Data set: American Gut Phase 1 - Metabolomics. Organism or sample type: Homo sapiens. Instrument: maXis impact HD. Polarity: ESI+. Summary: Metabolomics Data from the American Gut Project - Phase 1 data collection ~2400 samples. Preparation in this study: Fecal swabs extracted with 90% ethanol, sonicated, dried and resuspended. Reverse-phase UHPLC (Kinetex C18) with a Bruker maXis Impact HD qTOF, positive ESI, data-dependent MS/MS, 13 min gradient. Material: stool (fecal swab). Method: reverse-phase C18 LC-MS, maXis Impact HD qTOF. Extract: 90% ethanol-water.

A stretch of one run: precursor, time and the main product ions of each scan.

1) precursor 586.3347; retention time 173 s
big peaks (above 25% of base peak) | 583.2924	586.3297
mid-size peaks (5-25%) | 89.0586	131.1252	255.1012	297.1058	318.6797	383.1588	488.1775	526.3026	543.3340	568.2449	580.1993	584.2840

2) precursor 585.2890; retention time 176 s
big peaks (above 25% of base peak) | 583.2942	585.2906
mid-size peaks (5-25%) | 525.2878
small peaks (below 5%) | 526.2902

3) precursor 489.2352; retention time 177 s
big peaks (above 25% of base peak) | 489.2338
mid-size peaks (5-25%) | 219.0657	223.0744	255.1015	297.1116	315.1237	471.2273	487.2119
small peaks (below 5%) | 113.0683	130.0960	147.1231	237.0904	256.0983	316.1302

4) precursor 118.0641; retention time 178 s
big peaks (above 25% of base peak) | 118.0642
small peaks (below 5%) | 91.0517

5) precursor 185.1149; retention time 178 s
big peaks (above 25% of base peak) | 185.1138
mid-size peaks (5-25%) | 84.9587	86.0957	113.9601	117.9796	130.0259	145.0988	159.0371	165.0945	169.0993	171.0147	181.9485
small peaks (below 5%) | 142.1308	181.9839

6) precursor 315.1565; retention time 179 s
big peaks (above 25% of base peak) | 315.1570
mid-size peaks (5-25%) | 233.0688	277.0953	293.1435
small peaks (below 5%) | 89.0591	120.0788	145.0155	161.0682	183.0796	189.0433	196.0864	207.0547	251.0755	303.1103

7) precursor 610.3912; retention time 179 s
big peaks (above 25% of base peak) | 89.0590	133.0851	591.3591	608.3846
mid-size peaks (5-25%) | 177.1116	592.3627	610.3884
small peaks (below 5%) | 221.1365

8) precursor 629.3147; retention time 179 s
big peaks (above 25% of base peak) | 629.3151
mid-size peaks (5-25%) | 627.3248
small peaks (below 5%) | 197.1286	205.1061	228.0661	304.1560	315.1734	443.2590	444.1990	526.2843	585.2773	610.3040	626.0439	627.2101

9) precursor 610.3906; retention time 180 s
big peaks (above 25% of base peak) | 89.0591	133.0849	591.3597	608.3856
mid-size peaks (5-25%) | 177.1113	592.3625	610.3893
small peaks (below 5%) | 221.1393	593.3600

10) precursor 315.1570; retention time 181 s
big peaks (above 25% of base peak) | 315.1568
mid-size peaks (5-25%) | 144.0788	145.0180	161.0645	189.0446	196.0825	207.0539	233.0700	251.0788	271.1331	277.0915	293.1398
small peaks (below 5%) | 254.1369	262.1250

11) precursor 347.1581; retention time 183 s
big peaks (above 25% of base peak) | 347.1561
mid-size peaks (5-25%) | 120.0903	148.0402	149.0629	193.0559	202.1210	204.0659	241.1212	245.1176	293.0728	311.1619	312.1653	345.1600	345.2050

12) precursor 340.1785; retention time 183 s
big peaks (above 25% of base peak) | 340.1792
mid-size peaks (5-25%) | 338.1702
small peaks (below 5%) | 89.0566	122.0582	132.0783	133.0849	166.0890	188.0965	235.0740	251.0766	316.1585	323.1562	337.6676	338.6701

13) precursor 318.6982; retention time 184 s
big peaks (above 25% of base peak) | 89.0586	133.0854	177.1125
mid-size peaks (5-25%) | 80.0544	102.0677	124.0807	146.0937	155.0977	159.0931	196.0949	221.1365	301.1526
small peaks (below 5%) | 132.0802	302.1534

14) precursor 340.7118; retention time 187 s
big peaks (above 25% of base peak) | 89.0591	124.0812	133.0852	155.0996	177.1118
mid-size peaks (5-25%) | 80.0542	90.0608	102.0675	134.0883	146.0944	199.1277	221.1362
small peaks (below 5%) | 131.0717	175.0990

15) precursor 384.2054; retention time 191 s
big peaks (above 25% of base peak) | 384.2048
mid-size peaks (5-25%) | 89.0586	133.0843	166.0914
small peaks (below 5%) | 144.0773	177.1119	188.1037	219.1019	232.1306	251.1172	373.2158	373.7182	381.6985	382.1963

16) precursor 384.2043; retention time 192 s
big peaks (above 25% of base peak) | 384.2054
mid-size peaks (5-25%) | 89.0594	133.0837	382.2017
small peaks (below 5%) | 110.0699	166.0878	177.1083	178.1326	188.1019	232.1273	255.1164	373.2158	381.6950	382.2484

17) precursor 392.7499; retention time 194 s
big peaks (above 25% of base peak) | 89.0589	133.0847	155.0965	177.1100	199.1245
mid-size peaks (5-25%) | 102.0674	124.0823	144.0751	166.0906	188.1045	221.1393	362.2259	384.2339	391.1937

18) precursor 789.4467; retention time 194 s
big peaks (above 25% of base peak) | 789.4481
mid-size peaks (5-25%) | 785.4965
small peaks (below 5%) | 89.0590	133.0849	134.0891	178.1191	221.1438	265.1593	446.2313	449.1883	768.4610	769.4720	785.4126	786.4885

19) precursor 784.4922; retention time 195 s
big peaks (above 25% of base peak) | 133.0851	784.4932
mid-size peaks (5-25%) | 87.0418	89.0553	91.0472	131.0719	221.1380	421.1350	463.2781	562.5657	617.3641	623.3244	767.4598	768.4708

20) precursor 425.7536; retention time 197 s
big peaks (above 25% of base peak) | 89.0591	133.0848	144.0774	166.0894	177.1110	188.1035	232.1296	406.2479	417.2431	417.7383
mid-size peaks (5-25%) | 155.0978	210.1167	254.1426	406.7491

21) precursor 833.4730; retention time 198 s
big peaks (above 25% of base peak) | 833.4739
mid-size peaks (5-25%) | 829.5212
small peaks (below 5%) | 89.0611	129.0644	139.0795	175.0960	209.0920	249.1104	366.1356	400.1816	401.1803	557.3231	830.3878	830.5216

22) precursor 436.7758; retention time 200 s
big peaks (above 25% of base peak) | 89.0585	133.0848	177.1119	188.1044
mid-size peaks (5-25%) | 87.0431	134.0887	144.0774	155.0988	166.0894	199.1284	210.1168	221.1379	428.2646	435.2317

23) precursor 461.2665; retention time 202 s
big peaks (above 25% of base peak) | 89.0591	133.0851	166.0894	177.1119	188.1030
mid-size peaks (5-25%) | 87.0425	102.0675	124.0788	144.0769	199.1254	210.1158	221.1393	232.1244	243.1526

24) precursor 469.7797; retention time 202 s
big peaks (above 25% of base peak) | 89.0584	133.0859	166.0885	177.1122	210.1172	254.1402	276.1562	461.2647	461.7664
mid-size peaks (5-25%) | 134.0900	188.1036	232.1308	450.2843	458.7899

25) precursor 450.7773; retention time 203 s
big peaks (above 25% of base peak) | 89.0582	133.0846	155.0981	177.1130	221.1384
mid-size peaks (5-25%) | 80.0539	87.0436	90.0647	102.0675	124.0822	146.0923	175.0937	199.1238	448.1879

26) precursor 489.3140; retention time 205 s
big peaks (above 25% of base peak) | 89.0591	124.0800	133.0871	144.0779	166.0908	177.1124	188.1034	210.1165	232.1311	483.2786	483.7847
mid-size peaks (5-25%) | 199.1286	265.1631	487.2640

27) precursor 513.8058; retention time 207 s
big peaks (above 25% of base peak) | 89.0583	133.0850	166.0896	177.1112	188.1038	210.1168	221.1373	505.2922	505.7932
mid-size peaks (5-25%) | 232.1268	254.1404	276.1534	502.8131	506.2976

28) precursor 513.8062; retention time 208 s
big peaks (above 25% of base peak) | 89.0586	133.0843	144.0766	166.0890	177.1120	188.1054	210.1191	232.1282	254.1432	503.3163	505.2929	505.7994
mid-size peaks (5-25%) | 221.1363	502.8177

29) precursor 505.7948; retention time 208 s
big peaks (above 25% of base peak) | 89.0587	133.0858	177.1118
mid-size peaks (5-25%) | 102.0690	131.0713	155.1021	188.1050	199.1235	210.1172	221.1358	232.1307	254.1439	265.1662	503.2351

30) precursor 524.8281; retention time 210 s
big peaks (above 25% of base peak) | 89.0589	133.0845	166.0888	177.1107	221.1373	523.2789
mid-size peaks (5-25%) | 87.0450	188.1056	199.1264	210.1174	232.1298	243.1492	321.1806	516.3152
